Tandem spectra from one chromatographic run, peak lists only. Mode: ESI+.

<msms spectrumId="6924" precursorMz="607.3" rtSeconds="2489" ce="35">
<m_z>607.0</m_z>
<I>100</I>
</msms>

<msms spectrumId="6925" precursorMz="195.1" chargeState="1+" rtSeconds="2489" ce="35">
<m_z>194.7 148.9 152.8 110.9</m_z>
<I>100 1 1 1</I>
</msms>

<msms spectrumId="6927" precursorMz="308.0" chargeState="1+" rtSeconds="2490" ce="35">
<m_z>307.7 265.7 279.7</m_z>
<I>100 2 1</I>
</msms>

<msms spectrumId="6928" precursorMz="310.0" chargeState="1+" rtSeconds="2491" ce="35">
<m_z>309.6 267.7 292.0 281.7 268.8 263.9 292.9 290.9 274.0</m_z>
<I>100 2 1 1 1 1 1 1 1</I>
</msms>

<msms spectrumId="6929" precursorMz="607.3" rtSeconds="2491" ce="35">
<m_z>607.1 395.9</m_z>
<I>100 1</I>
</msms>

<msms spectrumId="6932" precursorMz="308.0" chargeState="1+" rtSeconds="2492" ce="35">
<m_z>307.7 265.7</m_z>
<I>100 2</I>
</msms>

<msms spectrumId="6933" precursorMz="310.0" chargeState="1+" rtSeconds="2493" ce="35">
<m_z>309.7 267.6 291.9 281.8 268.7 209.8 211.0 291.1 292.8 297.7</m_z>
<I>100 2 1 1 1 1 1 1 1 1</I>
</msms>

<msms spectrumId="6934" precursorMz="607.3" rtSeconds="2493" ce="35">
<m_z>607.0</m_z>
<I>100</I>
</msms>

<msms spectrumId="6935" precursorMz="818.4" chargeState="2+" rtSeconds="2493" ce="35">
<m_z>818.1 786.4 818.8 809.5 810.1 736.3 810.7 787.3 1164.2 1165.3</m_z>
<I>100 57 42 33 26 20 18 14 10 8</I>
</msms>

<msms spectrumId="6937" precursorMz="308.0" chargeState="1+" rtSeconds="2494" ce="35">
<m_z>307.7 265.6</m_z>
<I>100 2</I>
</msms>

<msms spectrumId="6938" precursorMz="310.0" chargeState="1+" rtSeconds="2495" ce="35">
<m_z>309.6 267.7 291.9 281.9 292.8 249.8 300.3 291.2 279.9</m_z>
<I>100 2 1 1 1 1 1 1 1</I>
</msms>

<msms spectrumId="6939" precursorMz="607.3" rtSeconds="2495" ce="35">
<m_z>607.1</m_z>
<I>100</I>
</msms>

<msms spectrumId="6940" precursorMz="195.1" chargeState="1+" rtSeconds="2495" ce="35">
<m_z>194.7 174.2 148.9 108.9 158.9</m_z>
<I>100 1 1 1 1</I>
</msms>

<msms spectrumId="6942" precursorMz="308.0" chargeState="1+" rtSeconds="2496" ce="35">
<m_z>307.7 265.7</m_z>
<I>100 2</I>
</msms>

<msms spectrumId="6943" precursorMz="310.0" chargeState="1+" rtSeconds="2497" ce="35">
<m_z>309.7 267.7</m_z>
<I>100 2</I>
</msms>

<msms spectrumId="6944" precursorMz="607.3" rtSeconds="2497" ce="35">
<m_z>607.0</m_z>
<I>100</I>
</msms>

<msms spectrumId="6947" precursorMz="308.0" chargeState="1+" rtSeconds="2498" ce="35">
<m_z>307.7 265.7</m_z>
<I>100 2</I>
</msms>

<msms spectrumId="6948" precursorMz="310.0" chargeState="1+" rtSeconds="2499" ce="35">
<m_z>309.7 267.7</m_z>
<I>100 2</I>
</msms>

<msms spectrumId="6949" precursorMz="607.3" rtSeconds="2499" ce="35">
<m_z>607.0 396.1</m_z>
<I>100 1</I>
</msms>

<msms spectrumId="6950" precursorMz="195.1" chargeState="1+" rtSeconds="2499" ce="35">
<m_z>194.7 120.9 166.9 152.9 174.1</m_z>
<I>100 1 1 1 1</I>
</msms>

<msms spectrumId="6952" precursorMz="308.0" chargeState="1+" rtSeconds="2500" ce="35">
<m_z>307.7 265.6 289.7 279.8 290.9 287.0 201.8</m_z>
<I>100 2 1 1 1 1 1</I>
</msms>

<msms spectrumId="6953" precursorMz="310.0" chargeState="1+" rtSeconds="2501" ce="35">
<m_z>309.7 267.7 291.8 281.8 292.9 291.0 263.9 268.8 273.8 245.8</m_z>
<I>100 2 1 1 1 1 1 1 1 1</I>
</msms>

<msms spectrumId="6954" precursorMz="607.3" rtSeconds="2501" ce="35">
<m_z>607.0</m_z>
<I>100</I>
</msms>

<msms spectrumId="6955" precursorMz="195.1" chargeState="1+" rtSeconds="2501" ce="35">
<m_z>194.8</m_z>
<I>100</I>
</msms>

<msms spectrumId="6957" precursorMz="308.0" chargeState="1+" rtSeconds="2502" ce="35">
<m_z>307.7 265.7</m_z>
<I>100 2</I>
</msms>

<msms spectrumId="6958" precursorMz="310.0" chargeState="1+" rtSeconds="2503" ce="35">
<m_z>309.7 267.7</m_z>
<I>100 2</I>
</msms>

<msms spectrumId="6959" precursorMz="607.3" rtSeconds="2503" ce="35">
<m_z>607.0 396.1</m_z>
<I>100 1</I>
</msms>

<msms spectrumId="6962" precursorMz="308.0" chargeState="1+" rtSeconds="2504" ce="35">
<m_z>307.6 265.7 279.7 271.9 290.8 290.0 266.7 287.3 181.0</m_z>
<I>100 2 1 1 1 1 1 1 1</I>
</msms>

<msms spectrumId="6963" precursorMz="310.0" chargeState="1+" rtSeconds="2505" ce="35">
<m_z>309.7 267.7</m_z>
<I>100 2</I>
</msms>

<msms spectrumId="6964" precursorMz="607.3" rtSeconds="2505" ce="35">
<m_z>607.0</m_z>
<I>100</I>
</msms>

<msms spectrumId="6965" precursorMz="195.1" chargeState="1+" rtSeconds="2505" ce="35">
<m_z>194.7 176.8 186.1 106.9 111.0</m_z>
<I>100 1 1 1 1</I>
</msms>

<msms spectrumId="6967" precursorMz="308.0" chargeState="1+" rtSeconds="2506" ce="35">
<m_z>307.7 265.7 279.8 291.0 289.9 266.8 222.7 289.2 279.2</m_z>
<I>100 2 1 1 1 1 1 1 1</I>
</msms>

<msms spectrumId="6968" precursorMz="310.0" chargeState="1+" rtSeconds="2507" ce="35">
<m_z>309.6 267.6 291.7 281.8 268.7 251.9 263.7 300.9 233.8 245.9</m_z>
<I>100 2 1 1 1 1 1 1 1 1</I>
</msms>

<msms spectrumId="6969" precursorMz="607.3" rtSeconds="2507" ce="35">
<m_z>607.0</m_z>
<I>100</I>
</msms>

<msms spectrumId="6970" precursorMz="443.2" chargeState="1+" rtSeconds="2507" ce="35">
<m_z>443.0</m_z>
<I>100</I>
</msms>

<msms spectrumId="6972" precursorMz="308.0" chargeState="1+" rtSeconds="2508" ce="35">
<m_z>307.7 265.6 289.9 290.8 243.8 239.8 236.1 289.3 262.7</m_z>
<I>100 2 1 1 1 1 1 1 1</I>
</msms>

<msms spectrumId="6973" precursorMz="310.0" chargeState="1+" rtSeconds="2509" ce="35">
<m_z>309.7 267.7</m_z>
<I>100 2</I>
</msms>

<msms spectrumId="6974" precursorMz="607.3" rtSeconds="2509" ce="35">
<m_z>607.0</m_z>
<I>100</I>
</msms>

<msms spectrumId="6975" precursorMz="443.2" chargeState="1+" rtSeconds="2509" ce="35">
<m_z>443.0</m_z>
<I>100</I>
</msms>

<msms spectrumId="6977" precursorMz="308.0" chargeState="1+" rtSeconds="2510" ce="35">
<m_z>307.7 265.6</m_z>
<I>100 2</I>
</msms>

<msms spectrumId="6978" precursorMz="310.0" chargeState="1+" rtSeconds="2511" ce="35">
<m_z>309.7 267.6</m_z>
<I>100 2</I>
</msms>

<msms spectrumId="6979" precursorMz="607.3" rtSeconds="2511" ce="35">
<m_z>607.0</m_z>
<I>100</I>
</msms>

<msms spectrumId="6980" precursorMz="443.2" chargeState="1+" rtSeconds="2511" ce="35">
<m_z>443.0 424.9</m_z>
<I>100 1</I>
</msms>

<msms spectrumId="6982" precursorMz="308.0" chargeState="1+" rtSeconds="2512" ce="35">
<m_z>307.7 265.6</m_z>
<I>100 2</I>
</msms>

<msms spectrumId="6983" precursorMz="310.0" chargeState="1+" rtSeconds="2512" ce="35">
<m_z>309.7 267.7 291.9 281.8 268.9 292.9 289.3 249.8 245.9 251.0</m_z>
<I>100 2 1 1 1 1 1 1 1 1</I>
</msms>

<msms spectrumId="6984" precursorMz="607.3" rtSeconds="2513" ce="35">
<m_z>607.0</m_z>
<I>100</I>
</msms>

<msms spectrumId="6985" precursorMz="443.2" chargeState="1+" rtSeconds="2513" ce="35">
<m_z>443.0 424.7</m_z>
<I>100 1</I>
</msms>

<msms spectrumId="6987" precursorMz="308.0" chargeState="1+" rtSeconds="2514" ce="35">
<m_z>307.6 265.7 289.8 279.7 290.8 273.0 266.7 176.1 151.0</m_z>
<I>100 2 1 1 1 1 1 1 1</I>
</msms>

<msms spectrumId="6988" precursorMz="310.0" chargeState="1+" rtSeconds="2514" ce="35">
<m_z>309.6 267.7 291.9 281.8 263.8 292.9 289.3 290.8</m_z>
<I>100 2 1 1 1 1 1 1</I>
</msms>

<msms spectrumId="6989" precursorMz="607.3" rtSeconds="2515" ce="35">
<m_z>607.1</m_z>
<I>100</I>
</msms>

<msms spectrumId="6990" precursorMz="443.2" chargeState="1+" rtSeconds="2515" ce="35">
<m_z>442.9 424.8</m_z>
<I>100 1</I>
</msms>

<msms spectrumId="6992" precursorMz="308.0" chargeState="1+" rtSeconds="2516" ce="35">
<m_z>307.6 265.6 290.0 261.9 272.8 239.7 280.7 290.8 271.7 248.9</m_z>
<I>100 2 1 1 1 1 1 1 1 1</I>
</msms>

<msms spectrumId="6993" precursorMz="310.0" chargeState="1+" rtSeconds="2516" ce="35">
<m_z>309.6 267.7 291.7 281.9 292.9 268.8 252.0</m_z>
<I>100 2 1 1 1 1 1</I>
</msms>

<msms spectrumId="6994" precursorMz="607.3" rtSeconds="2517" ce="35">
<m_z>607.0</m_z>
<I>100</I>
</msms>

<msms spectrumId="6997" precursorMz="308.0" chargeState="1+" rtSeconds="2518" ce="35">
<m_z>307.7 265.7</m_z>
<I>100 2</I>
</msms>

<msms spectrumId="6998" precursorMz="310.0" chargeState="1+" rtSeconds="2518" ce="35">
<m_z>309.7 267.7</m_z>
<I>100 2</I>
</msms>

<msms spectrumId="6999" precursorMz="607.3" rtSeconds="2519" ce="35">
<m_z>607.0</m_z>
<I>100</I>
</msms>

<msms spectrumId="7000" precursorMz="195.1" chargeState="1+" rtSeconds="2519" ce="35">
<m_z>194.7 148.9 120.8</m_z>
<I>100 1 1</I>
</msms>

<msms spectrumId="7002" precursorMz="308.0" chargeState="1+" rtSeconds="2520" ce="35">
<m_z>307.7 265.6</m_z>
<I>100 2</I>
</msms>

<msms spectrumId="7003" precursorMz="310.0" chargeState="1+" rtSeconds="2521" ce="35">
<m_z>309.7 267.6</m_z>
<I>100 2</I>
</msms>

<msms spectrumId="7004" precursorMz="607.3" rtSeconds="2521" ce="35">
<m_z>607.1</m_z>
<I>100</I>
</msms>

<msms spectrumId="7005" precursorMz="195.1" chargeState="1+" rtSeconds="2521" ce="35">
<m_z>194.8</m_z>
<I>100</I>
</msms>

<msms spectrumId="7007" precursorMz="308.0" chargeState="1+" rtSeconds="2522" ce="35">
<m_z>307.6 265.6 279.8 289.8 290.8 272.7 266.7 261.7 247.9 248.7</m_z>
<I>100 2 1 1 1 1 1 1 1 1</I>
</msms>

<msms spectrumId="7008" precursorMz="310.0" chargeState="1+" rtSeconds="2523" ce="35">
<m_z>309.7 267.7</m_z>
<I>100 2</I>
</msms>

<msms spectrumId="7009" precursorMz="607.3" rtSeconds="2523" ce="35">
<m_z>607.0 396.1</m_z>
<I>100 1</I>
</msms>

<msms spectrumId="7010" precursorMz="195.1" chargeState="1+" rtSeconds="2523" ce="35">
<m_z>194.7 176.9 152.9 154.8</m_z>
<I>100 1 1 1</I>
</msms>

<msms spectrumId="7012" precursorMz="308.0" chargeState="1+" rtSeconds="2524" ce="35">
<m_z>307.7 265.7 290.8 289.9 266.9 279.9 272.1 192.9 100.9 162.0</m_z>
<I>100 2 1 1 1 1 1 1 1 1</I>
</msms>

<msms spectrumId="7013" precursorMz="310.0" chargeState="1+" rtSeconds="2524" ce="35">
<m_z>309.7 267.6</m_z>
<I>100 2</I>
</msms>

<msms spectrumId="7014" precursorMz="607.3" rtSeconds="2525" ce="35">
<m_z>607.0</m_z>
<I>100</I>
</msms>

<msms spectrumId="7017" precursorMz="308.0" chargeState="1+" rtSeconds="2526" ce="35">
<m_z>307.7 265.6 279.7 290.0 266.8 289.1 291.0 263.3 248.8 287.0</m_z>
<I>100 2 1 1 1 1 1 1 1 1</I>
</msms>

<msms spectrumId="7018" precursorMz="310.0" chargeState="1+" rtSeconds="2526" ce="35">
<m_z>309.7 267.6</m_z>
<I>100 1</I>
</msms>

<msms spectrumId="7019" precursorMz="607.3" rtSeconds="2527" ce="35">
<m_z>607.0</m_z>
<I>100</I>
</msms>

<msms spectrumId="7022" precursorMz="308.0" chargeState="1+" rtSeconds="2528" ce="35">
<m_z>307.7 265.7 290.9 289.9 279.9 178.8 280.8 248.8 276.8 218.0</m_z>
<I>100 2 1 1 1 1 1 1 1 1</I>
</msms>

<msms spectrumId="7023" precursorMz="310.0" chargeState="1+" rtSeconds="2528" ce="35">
<m_z>309.7 267.7 291.7 281.8 292.8 251.9 251.1 271.1 289.8 263.9</m_z>
<I>100 2 1 1 1 1 1 1 1 1</I>
</msms>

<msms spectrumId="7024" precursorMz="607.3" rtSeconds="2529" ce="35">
<m_z>607.0</m_z>
<I>100</I>
</msms>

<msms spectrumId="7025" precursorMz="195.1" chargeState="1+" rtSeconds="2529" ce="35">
<m_z>194.7 176.8 124.9 107.0</m_z>
<I>100 1 1 1</I>
</msms>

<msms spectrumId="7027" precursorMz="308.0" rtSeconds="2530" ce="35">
<m_z>307.7 265.7</m_z>
<I>100 1</I>
</msms>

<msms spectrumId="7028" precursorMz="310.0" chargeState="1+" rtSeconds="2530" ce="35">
<m_z>309.7 267.6 291.9</m_z>
<I>100 2 1</I>
</msms>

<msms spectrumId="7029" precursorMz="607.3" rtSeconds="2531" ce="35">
<m_z>607.0</m_z>
<I>100</I>
</msms>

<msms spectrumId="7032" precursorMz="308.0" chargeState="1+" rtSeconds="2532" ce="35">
<m_z>307.7 265.6</m_z>
<I>100 2</I>
</msms>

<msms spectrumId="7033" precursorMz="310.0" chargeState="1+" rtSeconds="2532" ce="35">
<m_z>309.7 267.7</m_z>
<I>100 2</I>
</msms>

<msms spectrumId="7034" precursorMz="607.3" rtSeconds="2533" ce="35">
<m_z>607.0</m_z>
<I>100</I>
</msms>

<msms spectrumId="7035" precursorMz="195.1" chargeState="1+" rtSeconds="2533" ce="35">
<m_z>194.7 176.8 138.9 166.8 178.0 189.0 154.0</m_z>
<I>100 1 1 1 1 1 1</I>
</msms>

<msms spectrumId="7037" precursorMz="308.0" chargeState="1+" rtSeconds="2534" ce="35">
<m_z>307.7 265.7</m_z>
<I>100 2</I>
</msms>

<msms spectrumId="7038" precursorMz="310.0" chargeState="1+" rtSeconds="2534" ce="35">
<m_z>309.7 267.7</m_z>
<I>100 2</I>
</msms>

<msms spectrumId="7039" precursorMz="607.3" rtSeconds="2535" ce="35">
<m_z>607.0</m_z>
<I>100</I>
</msms>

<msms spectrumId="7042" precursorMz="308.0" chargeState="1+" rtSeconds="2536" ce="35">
<m_z>307.7 265.7</m_z>
<I>100 2</I>
</msms>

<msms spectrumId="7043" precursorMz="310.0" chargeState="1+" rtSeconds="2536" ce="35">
<m_z>309.7 267.6</m_z>
<I>100 2</I>
</msms>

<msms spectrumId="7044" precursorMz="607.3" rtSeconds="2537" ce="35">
<m_z>607.0</m_z>
<I>100</I>
</msms>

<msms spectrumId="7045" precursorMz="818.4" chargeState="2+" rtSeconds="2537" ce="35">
<m_z>818.4 787.0 810.4 809.5 786.2 736.8 1164.2 736.1 1165.3 680.0</m_z>
<I>100 34 32 27 16 10 7 7 7 5</I>
</msms>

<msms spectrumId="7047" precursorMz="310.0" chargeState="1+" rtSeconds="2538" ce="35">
<m_z>309.7 267.7</m_z>
<I>100 2</I>
</msms>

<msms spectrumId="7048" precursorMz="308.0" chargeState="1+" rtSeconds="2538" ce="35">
<m_z>307.7 265.7 290.0</m_z>
<I>100 2 1</I>
</msms>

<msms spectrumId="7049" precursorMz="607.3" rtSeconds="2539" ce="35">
<m_z>607.0</m_z>
<I>100</I>
</msms>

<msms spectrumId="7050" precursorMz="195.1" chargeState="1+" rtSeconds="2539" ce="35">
<m_z>194.7 134.9 153.8 148.9 158.9 136.8 92.9 185.8</m_z>
<I>100 1 1 1 1 1 1 1</I>
</msms>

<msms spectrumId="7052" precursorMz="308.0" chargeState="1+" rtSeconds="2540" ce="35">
<m_z>307.6 265.6 289.9 279.8 290.9 266.9 208.8 272.8 299.0 287.0</m_z>
<I>100 2 1 1 1 1 1 1 1 1</I>
</msms>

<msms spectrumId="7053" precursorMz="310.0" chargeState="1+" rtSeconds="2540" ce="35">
<m_z>309.7 267.6</m_z>
<I>100 2</I>
</msms>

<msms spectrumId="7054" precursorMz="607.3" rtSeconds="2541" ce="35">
<m_z>607.0</m_z>
<I>100</I>
</msms>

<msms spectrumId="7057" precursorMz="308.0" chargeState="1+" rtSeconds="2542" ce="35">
<m_z>307.7 265.7 279.7 289.8 290.8 272.0 298.8 261.7</m_z>
<I>100 2 1 1 1 1 1 1</I>
</msms>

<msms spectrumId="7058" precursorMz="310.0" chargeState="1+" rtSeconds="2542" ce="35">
<m_z>309.7 267.7</m_z>
<I>100 2</I>
</msms>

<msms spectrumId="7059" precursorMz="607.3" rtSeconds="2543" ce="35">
<m_z>607.0</m_z>
<I>100</I>
</msms>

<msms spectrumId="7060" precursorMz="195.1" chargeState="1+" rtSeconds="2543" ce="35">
<m_z>194.8</m_z>
<I>100</I>
</msms>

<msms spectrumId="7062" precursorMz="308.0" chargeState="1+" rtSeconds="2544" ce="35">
<m_z>307.7 265.7 289.8 279.8 290.8 266.7 272.7 271.8 244.7 225.1</m_z>
<I>100 2 1 1 1 1 1 1 1 1</I>
</msms>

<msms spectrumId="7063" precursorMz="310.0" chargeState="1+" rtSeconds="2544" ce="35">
<m_z>309.7 267.6 291.8</m_z>
<I>100 2 1</I>
</msms>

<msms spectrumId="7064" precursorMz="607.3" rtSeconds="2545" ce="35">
<m_z>607.0</m_z>
<I>100</I>
</msms>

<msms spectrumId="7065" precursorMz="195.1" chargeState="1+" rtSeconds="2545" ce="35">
<m_z>194.8</m_z>
<I>100</I>
</msms>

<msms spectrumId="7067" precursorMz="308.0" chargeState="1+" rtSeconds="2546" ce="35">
<m_z>307.6 265.7 279.8 290.0 290.7 271.9 243.8 266.7 298.8 272.7</m_z>
<I>100 2 1 1 1 1 1 1 1 1</I>
</msms>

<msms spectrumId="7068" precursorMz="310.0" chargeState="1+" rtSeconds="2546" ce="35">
<m_z>309.7 267.7</m_z>
<I>100 2</I>
</msms>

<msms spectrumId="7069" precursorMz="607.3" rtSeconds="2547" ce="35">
<m_z>607.1</m_z>
<I>100</I>
</msms>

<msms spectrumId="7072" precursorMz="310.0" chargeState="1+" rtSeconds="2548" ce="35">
<m_z>309.7 267.7</m_z>
<I>100 2</I>
</msms>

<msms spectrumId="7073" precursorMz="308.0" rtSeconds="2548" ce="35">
<m_z>307.7 265.7</m_z>
<I>100 2</I>
</msms>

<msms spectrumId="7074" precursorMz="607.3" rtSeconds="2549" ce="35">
<m_z>607.0</m_z>
<I>100</I>
</msms>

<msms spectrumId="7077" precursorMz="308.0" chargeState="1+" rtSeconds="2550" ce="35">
<m_z>307.7 265.7</m_z>
<I>100 2</I>
</msms>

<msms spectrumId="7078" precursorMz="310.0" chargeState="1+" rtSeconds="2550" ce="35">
<m_z>309.6 267.8 291.8 281.7 267.2 263.7 251.9 233.7 287.0 289.9</m_z>
<I>100 2 1 1 1 1 1 1 1 1</I>
</msms>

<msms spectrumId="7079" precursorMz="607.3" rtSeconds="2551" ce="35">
<m_z>607.0</m_z>
<I>100</I>
</msms>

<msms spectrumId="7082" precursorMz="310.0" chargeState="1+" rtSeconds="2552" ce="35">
<m_z>309.6 267.7 281.9 292.3 245.7 250.1 263.9 251.8 278.7 243.8</m_z>
<I>100 2 1 1 1 1 1 1 1 1</I>
</msms>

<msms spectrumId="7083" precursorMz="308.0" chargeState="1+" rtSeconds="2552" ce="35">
<m_z>307.7 265.7 289.9 290.8 279.7 248.8</m_z>
<I>100 2 1 1 1 1</I>
</msms>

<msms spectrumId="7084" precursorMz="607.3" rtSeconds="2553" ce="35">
<m_z>607.0</m_z>
<I>100</I>
</msms>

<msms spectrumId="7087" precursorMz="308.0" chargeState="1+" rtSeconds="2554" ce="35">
<m_z>307.7 265.7 279.7 289.8 266.7 290.8 272.9 264.1 272.1</m_z>
<I>100 2 1 1 1 1 1 1 1</I>
</msms>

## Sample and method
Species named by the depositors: Solanum lycopersicum
Acquired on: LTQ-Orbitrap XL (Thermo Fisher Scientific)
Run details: cultivar: Micro-Tom; ecotype: Micro-Tom; tissue: fruit; organism: Solanum lycopersicum; dev stage: stage 4 fruit
Title: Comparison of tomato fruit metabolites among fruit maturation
